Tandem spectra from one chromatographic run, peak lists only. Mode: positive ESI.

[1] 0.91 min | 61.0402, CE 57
mass/charge	61.011	61.040
Abund	5.70	100.00

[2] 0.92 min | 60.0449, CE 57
mass/charge	60.045	60.081
Abund	100.00	2.87

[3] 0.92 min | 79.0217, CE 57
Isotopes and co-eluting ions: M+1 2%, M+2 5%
mass/charge	61.011	62.019	62.990	63.998	79.022
Abund	23.65	7.18	4.02	100.00	93.95

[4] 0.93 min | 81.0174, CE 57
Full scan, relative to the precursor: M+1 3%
mass/charge	63.007	64.015	65.994	81.017
Abund	25.10	6.81	100.00	99.71

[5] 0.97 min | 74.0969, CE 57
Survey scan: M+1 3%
mass/charge	56.050	57.034	57.070	74.097
Abund	1.27	0.60	1.52	100.00

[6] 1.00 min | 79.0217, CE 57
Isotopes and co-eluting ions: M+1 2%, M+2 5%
mass/charge	61.011	62.019	63.998	79.022
Abund	23.61	7.21	100.00	94.38

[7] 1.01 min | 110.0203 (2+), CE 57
mass/charge	72.838	72.937	75.406	82.065	87.005	100.759	113.964	131.974	205.305	210.574
Abund	14.52	15.01	13.33	14.22	100.00	16.41	40.09	41.15	16.52	14.35

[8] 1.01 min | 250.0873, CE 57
mass/charge	128.063	129.066	140.009	155.070	156.064	157.072	177.021	178.025	199.094	234.062
Abund	14.35	45.61	11.64	15.37	15.22	13.50	33.26	75.63	71.83	100.00

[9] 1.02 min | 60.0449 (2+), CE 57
mass/charge	55.514	60.045	110.175
Abund	0.52	100.00	0.53

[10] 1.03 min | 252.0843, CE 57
mass/charge	128.063	129.066	155.070	156.064	157.072	179.018	180.022	199.094	236.059	237.066
Abund	12.35	44.62	12.82	16.45	12.45	27.39	79.46	70.94	100.00	13.86

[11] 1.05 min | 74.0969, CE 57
mass/charge	56.050	57.034	57.071	74.097
Abund	1.43	0.58	1.82	100.00

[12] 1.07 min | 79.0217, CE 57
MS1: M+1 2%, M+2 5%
mass/charge	61.011	62.019	63.998	79.022
Abund	22.73	7.02	100.00	87.06

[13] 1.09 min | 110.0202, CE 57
mass/charge	62.985	87.005	104.922
Abund	10.18	100.00	12.19

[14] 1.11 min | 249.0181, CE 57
mass/charge	128.062	139.006	145.065	154.065	155.060	156.068	161.003	177.021	198.090	233.059
Abund	53.64	19.20	12.96	18.95	20.50	16.21	12.63	99.58	78.25	100.00

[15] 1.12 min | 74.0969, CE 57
mass/charge	56.050	57.070	74.097
Abund	1.29	1.80	100.00

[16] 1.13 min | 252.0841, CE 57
mass/charge	129.066	141.002	155.070	156.063	157.072	179.018	180.022	199.093	236.059	237.067
Abund	38.18	11.40	11.75	11.77	11.75	32.61	74.24	63.27	100.00	12.23

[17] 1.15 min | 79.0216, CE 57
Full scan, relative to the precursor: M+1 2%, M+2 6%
mass/charge	61.011	62.019	63.998	79.022
Abund	22.47	7.04	100.00	93.02

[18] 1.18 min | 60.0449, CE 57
mass/charge	60.045	60.081
Abund	100.00	2.44

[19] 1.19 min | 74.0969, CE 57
mass/charge	56.050	57.034	57.070	74.097
Abund	1.51	0.53	2.02	100.00

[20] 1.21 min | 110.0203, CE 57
mass/charge	69.045	72.938	87.004	96.010
Abund	19.43	32.51	100.00	17.20

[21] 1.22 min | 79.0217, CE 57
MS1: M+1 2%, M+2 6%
mass/charge	61.011	62.019	63.998	79.022
Abund	23.96	7.62	100.00	93.02

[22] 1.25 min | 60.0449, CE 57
mass/charge	60.045	60.081
Abund	100.00	2.59

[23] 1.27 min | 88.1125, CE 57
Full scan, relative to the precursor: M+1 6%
mass/charge	62.897	70.066	88.113
Abund	2.72	8.22	100.00

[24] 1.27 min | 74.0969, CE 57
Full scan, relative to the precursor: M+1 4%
mass/charge	56.050	57.070	74.097
Abund	1.75	2.18	100.00

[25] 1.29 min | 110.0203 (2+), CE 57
mass/charge	59.945	78.195	87.005	92.050	96.010	113.964	118.443	131.974	159.169
Abund	20.57	24.30	100.00	22.70	43.87	27.29	27.64	53.50	23.67

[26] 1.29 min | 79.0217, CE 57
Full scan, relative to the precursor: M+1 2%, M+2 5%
mass/charge	61.011	62.019	62.991	63.998	79.022
Abund	22.85	7.53	4.03	100.00	92.87

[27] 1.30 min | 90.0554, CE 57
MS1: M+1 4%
mass/charge	55.961	72.081	84.898	90.055
Abund	60.69	77.39	66.75	100.00

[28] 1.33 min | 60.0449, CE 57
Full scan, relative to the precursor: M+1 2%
mass/charge	60.045	60.067	60.081
Abund	100.00	0.57	2.31

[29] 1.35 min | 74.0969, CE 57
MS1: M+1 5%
mass/charge	56.050	57.070	74.097
Abund	1.82	1.51	100.00

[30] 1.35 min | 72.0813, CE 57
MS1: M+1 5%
mass/charge	53.039	55.055	56.050	57.058	72.081
Abund	5.34	100.00	9.87	44.29	80.03

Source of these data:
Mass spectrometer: Thermo Q Exactive HF hybrid Orbitrap
Medium: Brain Heart Infusion
Material: bacterial growth medium
Dose: 20 µM
Run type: medium control
This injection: sample source: bacterial growth media; factor: Pyrimethamine
Project: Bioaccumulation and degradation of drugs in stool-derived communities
